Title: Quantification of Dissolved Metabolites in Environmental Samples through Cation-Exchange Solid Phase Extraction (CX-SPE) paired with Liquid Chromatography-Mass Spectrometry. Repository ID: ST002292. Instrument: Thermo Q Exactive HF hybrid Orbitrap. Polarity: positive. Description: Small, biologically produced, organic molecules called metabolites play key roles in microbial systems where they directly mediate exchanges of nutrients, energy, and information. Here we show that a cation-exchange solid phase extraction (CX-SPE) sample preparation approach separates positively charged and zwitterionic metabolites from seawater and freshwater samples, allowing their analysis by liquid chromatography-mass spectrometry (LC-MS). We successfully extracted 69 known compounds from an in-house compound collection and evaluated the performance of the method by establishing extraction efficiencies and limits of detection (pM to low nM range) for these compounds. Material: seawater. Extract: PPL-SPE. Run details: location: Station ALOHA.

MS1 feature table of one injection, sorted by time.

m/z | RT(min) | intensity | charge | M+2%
382.201 | 7.62 | 3.1e4 | - | -
141.963 | 7.62 | 3.0e4 | - | -
136.019 | 7.62 | 2.8e4 | - | -
293.150 | 7.62 | 2.5e4 | - | -
564.259 | 7.62 | 2.4e4 | - | -
232.062 | 7.62 | 2.2e4 | - | -
100.937 | 7.63 | 1.1e5 | - | -
292.036 | 7.63 | 1.1e5 | - | -
489.045 | 7.63 | 7.8e4 | - | -
136.994 | 7.63 | 6.4e4 | - | -
228.232 | 7.63 | 3.8e4 | - | -
186.185 | 7.63 | 3.2e4 | - | -
209.154 | 7.63 | 2.8e4 | - | -
579.688 | 7.63 | 2.7e4 | - | -
550.709 | 7.65 | 3.3e4 | - | -
250.107 | 7.65 | 3.1e4 | - | -
113.046 | 7.65 | 2.2e4 | - | -
65.027 | 7.66 | 5.7e4 | - | -
391.190 | 7.66 | 3.7e4 | - | -
407.050 | 7.66 | 3.6e4 | - | -
238.108 | 7.66 | 2.6e4 | - | -
185.129 | 7.66 | 2.5e4 | - | -
369.101 | 7.66 | 2.4e4 | - | -
244.118 | 7.66 | 2.1e4 | - | -
421.200 | 7.68 | 8.4e4 | - | -
166.975 | 7.68 | 6.4e4 | - | -
179.035 | 7.68 | 5.5e4 | - | -
504.124 | 7.68 | 2.9e4 | - | -
579.277 | 7.68 | 2.3e4 | - | -
399.972 | 7.68 | 2.2e4 | - | -
213.094 | 7.70 | 1.6e5 | - | -
467.147 | 7.70 | 3.4e4 | - | -
123.081 | 7.70 | 2.9e4 | - | -
275.104 | 7.70 | 2.7e4 | - | -
590.064 | 7.70 | 2.6e4 | - | -
208.170 | 7.70 | 2.6e4 | - | -
170.100 | 7.70 | 2.5e4 | - | -
256.155 | 7.70 | 2.2e4 | - | -
140.082 | 7.71 | 1.5e5 | - | -
114.103 | 7.71 | 1.2e5 | - | -
